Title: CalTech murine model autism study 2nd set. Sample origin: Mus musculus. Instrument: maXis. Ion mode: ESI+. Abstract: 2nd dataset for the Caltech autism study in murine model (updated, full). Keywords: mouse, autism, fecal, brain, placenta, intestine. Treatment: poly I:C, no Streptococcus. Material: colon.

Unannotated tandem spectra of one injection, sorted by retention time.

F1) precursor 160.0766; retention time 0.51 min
97.9677; 42 / 113.9646; 79 / 114.9676; 44 / 115.0631; 47 / 116.0602; 49 / 117.0584; 94 /
132.0773; 39 / 141.9572; 64 / 160.0781; 999

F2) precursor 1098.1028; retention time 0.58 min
131.0016; 21 / 159.0673; 26 / 160.0766; 974 / 161.0213; 24 / 161.0792; 114 / 177.1032; 999 /
178.1042; 72 / 269.0724; 29 / 291.0708; 40 / 451.5282; 29 / 559.1552; 43 / 922.0229; 47 /
923.0485; 22

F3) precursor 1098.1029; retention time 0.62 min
160.0768; 544 / 161.0817; 51 / 177.1026; 999 / 178.1067; 148 / 922.0018; 21

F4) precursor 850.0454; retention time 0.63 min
145.9936; 68 / 204.9928; 61 / 208.9785; 59 / 244.9270; 64 / 245.9298; 130 / 289.0388; 90 /
300.9285; 68 / 318.0064; 64 / 382.9541; 59 / 385.0341; 64 / 453.9681; 66 / 543.9446; 97 /
547.3036; 66 / 675.9866; 109 / 807.9017; 120 / 808.0030; 999 / 809.0131; 201 / 850.0430; 347

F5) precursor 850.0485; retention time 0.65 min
137.0459; 46 / 146.1674; 46 / 175.9893; 65 / 215.1057; 58 / 245.9389; 92 / 292.0822; 68 /
306.0824; 52 / 340.0474; 47 / 453.9181; 58 / 563.9653; 47 / 635.9642; 76 / 675.9698; 125 /
685.5684; 52 / 694.0193; 47 / 808.0048; 999 / 809.0066; 160 / 810.0304; 47 / 850.0480; 341

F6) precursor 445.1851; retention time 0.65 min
132.0801; 100 / 137.0474; 999 / 152.0568; 315 / 160.0785; 363 / 173.0156; 110 / 177.1018; 105 /
211.0233; 110 / 239.0111; 163 / 269.0933; 268 / 270.0883; 182 / 273.0762; 86 / 340.9452; 100 /
371.0175; 100 / 371.0494; 167 / 375.0725; 129 / 397.2033; 158 / 425.1263; 120 / 441.7147; 153

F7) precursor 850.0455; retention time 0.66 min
175.9893; 58 / 233.9846; 73 / 245.9327; 68 / 251.9712; 75 / 288.0100; 60 / 297.9400; 58 /
353.8429; 79 / 451.9513; 73 / 539.7539; 60 / 584.9511; 90 / 635.9796; 68 / 655.9645; 75 /
675.9769; 135 / 677.0377; 77 / 807.9052; 117 / 808.0026; 999 / 809.0010; 158 / 850.0438; 534

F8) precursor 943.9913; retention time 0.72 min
209.9555; 43 / 221.0670; 153 / 234.9362; 67 / 457.9098; 74 / 495.6721; 61 / 507.4984; 61 /
555.0509; 55 / 591.7949; 46 / 662.8422; 101 / 741.0573; 55 / 756.9392; 92 / 763.9249; 80 /
830.4818; 74 / 836.0818; 67 / 873.0612; 58 / 881.8232; 49 / 909.9729; 55 / 943.9886; 999

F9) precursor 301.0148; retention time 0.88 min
121.0852; 120 / 125.1312; 120 / 129.1412; 175 / 136.1652; 120 / 170.0741; 125 / 178.0029; 170 /
184.0648; 120 / 185.0828; 315 / 219.0446; 170 / 221.0626; 999 / 222.0625; 360 / 223.0596; 345 /
242.0440; 110 / 249.0896; 130 / 267.2438; 185 / 268.0871; 140 / 283.2574; 115 / 301.0144; 430

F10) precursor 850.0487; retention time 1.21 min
236.9642; 38 / 239.1140; 47 / 244.9305; 52 / 245.9437; 64 / 290.9304; 38 / 319.9408; 62 /
529.9370; 40 / 543.9641; 41 / 577.9642; 65 / 619.9859; 67 / 655.9468; 46 / 675.9668; 93 /
807.5999; 50 / 807.8538; 43 / 807.9119; 55 / 807.9998; 999 / 808.9966; 154 / 850.0483; 488

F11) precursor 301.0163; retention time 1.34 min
185.0915; 301 / 186.0566; 87 / 186.0908; 247 / 187.0949; 112 / 200.8905; 126 / 220.0360; 184 /
221.0057; 116 / 221.0585; 999 / 223.0594; 378 / 224.0039; 97 / 224.0709; 165 / 240.0613; 116 /
257.0173; 92 / 264.0760; 97 / 275.0469; 121 / 277.8980; 92 / 299.1560; 136 / 301.0136; 301

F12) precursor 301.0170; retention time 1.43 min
109.0997; 69 / 127.0313; 96 / 145.0376; 96 / 158.0829; 66 / 184.0758; 66 / 185.0830; 230 /
185.1895; 66 / 186.0923; 436 / 204.0366; 77 / 205.0346; 82 / 219.0412; 66 / 221.0593; 999 /
223.0591; 357 / 231.0616; 69 / 231.1004; 82 / 242.9786; 91 / 273.0981; 77 / 301.0190; 458
